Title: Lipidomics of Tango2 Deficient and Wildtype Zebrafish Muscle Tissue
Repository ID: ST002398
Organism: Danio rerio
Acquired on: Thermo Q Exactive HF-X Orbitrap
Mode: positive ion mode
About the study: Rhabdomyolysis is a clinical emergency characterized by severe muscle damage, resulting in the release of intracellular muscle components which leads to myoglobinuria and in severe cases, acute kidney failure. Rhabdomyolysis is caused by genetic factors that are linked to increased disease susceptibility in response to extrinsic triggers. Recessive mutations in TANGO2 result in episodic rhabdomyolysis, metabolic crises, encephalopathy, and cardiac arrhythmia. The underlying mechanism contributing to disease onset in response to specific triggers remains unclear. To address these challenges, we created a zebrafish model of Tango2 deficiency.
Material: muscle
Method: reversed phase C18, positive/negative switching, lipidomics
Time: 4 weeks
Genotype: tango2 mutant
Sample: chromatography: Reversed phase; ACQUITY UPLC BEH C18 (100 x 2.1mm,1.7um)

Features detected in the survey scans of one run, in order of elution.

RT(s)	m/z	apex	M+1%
899	335.258	3.6e6	-
900	261.221	1.3e7	-
900	649.520	1.2e7	57
900	341.305	8.6e6	-
900	819.740	4.2e6	-
902	655.566	1.7e7	-
902	1719.537	1.1e7	135
902	1745.554	9.3e6	147
902	955.774	7.3e6	-
902	317.248	6.3e6	-
902	816.712	4.2e6	-
903	561.488	4.5e7	-
903	1002.849	3.1e7	68
903	1513.464	2.1e7	131
903	845.759	1.7e7	-
903	652.538	1.4e7	-
903	567.526	1.4e7	-
903	1512.462	1.3e7	-
903	679.565	1.3e7	45
903	1708.539	1.2e7	-
903	1696.533	7.5e6	-
903	1772.566	7.5e6	85
903	947.746	6.6e6	-
903	930.760	6.5e6	-
903	1670.513	3.1e6	-
904	883.717	1.6e7	57
904	535.472	1.6e7	31
904	1734.550	1.0e7	-
904	970.842	8.3e6	71
904	1682.521	6.3e6	-
904	509.457	6.1e6	-
904	1648.453	3.3e6	-
904	279.093	3.2e6	-
906	841.726	2.7e7	62
906	930.813	2.0e7	-
906	1028.865	1.2e7	81
906	975.803	7.6e6	-
906	857.700	6.3e6	-
906	815.710	6.1e6	-
906	333.279	6.0e6	-
906	560.476	4.5e6	-
906	1352.376	4.3e6	-
906	818.724	4.2e6	-
906	1456.024	3.9e6	-
906	586.491	3.8e6	-
906	645.546	3.8e6	-
906	362.327	3.0e6	-
906	682.654	3.0e6	-
906	917.752	2.8e6	-
906	1499.415	2.8e6	-
907	935.806	3.7e7	-
907	657.582	3.1e7	-
907	909.732	2.7e7	57
907	760.585	2.0e7	37
907	562.492	1.9e7	-
907	595.472	1.8e7	39
907	892.743	1.8e7	-
907	944.827	1.7e7	58
907	918.814	1.1e7	59
907	878.730	1.0e7	-
907	903.739	9.5e6	-
907	806.570	9.0e6	-
907	782.570	8.7e6	-
907	683.599	8.2e6	-
907	495.405	6.5e6	-
907	758.570	6.2e6	-
907	786.602	6.0e6	-
907	784.586	5.7e6	-
907	984.809	5.6e6	-
907	865.721	5.5e6	-
907	431.134	5.1e6	-
907	788.615	5.1e6	-
907	808.740	5.1e6	78
907	943.771	4.9e6	88
907	973.763	4.8e6	78
907	681.581	4.8e6	-
907	840.709	4.6e6	-
907	852.715	4.4e6	-
907	660.600	3.8e6	-
908	964.834	4.3e7	76
908	1004.863	3.4e7	69
908	369.352	3.0e7	36
908	653.550	2.4e7	51
908	957.787	1.5e7	58
908	1030.877	6.8e6	65
908	327.289	5.1e6	-
908	637.519	4.9e6	-
908	705.583	3.8e6	-
908	1054.881	3.8e6	-
908	1451.994	2.9e6	-
908	834.602	2.8e6	-
910	619.566	4.2e7	45
910	919.772	3.0e7	85
910	990.848	1.3e7	89
910	641.550	9.8e6	40
910	935.747	9.3e6	49
910	945.785	6.9e6	95
910	384.326	6.3e6	-
910	983.804	4.9e6	-
910	1454.011	4.9e6	66
910	1722.550	4.9e6	-
910	969.786	3.6e6	-
910	982.848	3.5e6	-
910	1500.413	3.0e6	-
911	645.581	1.3e7	35
911	643.566	9.8e6	-
911	1748.567	7.2e6	67
911	972.898	4.0e6	-
911	1080.893	3.2e6	-
912	923.747	2.7e7	67
912	1587.485	2.0e7	109
912	892.804	1.7e7	38
912	1586.485	1.1e7	-
912	959.844	8.2e6	-
912	1774.585	7.3e6	-
914	897.731	3.6e7	68
914	1761.586	2.8e7	119
914	866.789	1.9e7	68
914	932.828	1.4e7	69
914	1767.543	1.2e7	38
914	1751.583	1.0e7	-
914	1787.603	1.0e7	118
914	1740.528	7.8e6	149
914	340.293	4.9e6	-
914	946.878	4.7e6	-
915	859.775	5.9e7	-
915	1735.571	3.5e7	128
915	1725.569	1.0e7	49
915	265.253	7.4e6	-
915	1766.544	6.6e6	-
915	247.242	2.8e6	-
916	1709.555	3.2e7	129
916	833.759	1.8e7	-
916	840.773	8.4e6	-
916	1714.513	6.4e6	147
918	1683.540	1.9e7	113
918	871.716	1.6e7	-
918	841.768	9.0e6	69
918	1658.529	7.4e6	-
918	960.894	4.6e6	-
918	986.908	3.2e6	-
918	256.263	2.7e6	-
919	829.726	1.6e7	56
919	872.719	1.5e7	-
919	1673.530	4.9e6	-
919	607.392	3.6e6	-
919	263.237	3.2e6	-
920	632.569	3.6e7	-
920	966.848	3.5e7	70
920	1163.091	1.5e7	82
920	1723.575	1.0e7	138
920	1697.550	7.8e6	142
920	907.823	5.3e6	-
922	911.806	6.1e7	87
922	933.788	4.3e7	65
922	1749.589	8.7e6	144
922	705.582	6.2e6	-
922	1752.588	5.1e6	-
922	1456.023	3.2e6	-
923	1004.864	6.1e7	75
923	1661.503	2.1e7	104
923	1712.570	1.4e7	65
923	1660.505	1.1e7	-
923	949.761	1.1e7	75
923	1739.591	8.1e6	83
923	1775.603	6.3e6	149
924	871.761	2.6e7	-
924	843.743	2.4e7	-
924	1030.880	2.3e7	79
924	844.744	2.2e7	-
924	885.732	2.0e7	63
924	959.803	1.9e7	79
924	571.472	1.3e7	42
924	623.505	1.0e7	44
924	1686.553	8.6e6	62
924	859.714	8.3e6	-
924	679.567	6.4e6	-
924	983.806	6.2e6	62
924	1755.544	5.2e6	65
924	649.520	4.8e6	47
924	261.221	4.6e6	-
924	1451.994	4.2e6	61
924	934.878	4.2e6	-
924	327.289	4.0e6	-
924	1728.535	4.0e6	137
924	1352.373	3.6e6	-
924	988.837	3.5e6	-
924	570.547	3.3e6	-
924	946.787	3.0e6	-
926	937.823	3.2e7	-
926	597.488	2.7e7	-
926	911.747	2.7e7	64
926	946.838	1.7e7	59
926	651.535	1.3e7	-
926	561.489	1.2e7	42
926	975.776	8.3e6	68
926	623.560	6.9e6	-
926	668.617	5.5e6	-
926	758.570	4.8e6	-
926	829.798	4.7e6	-
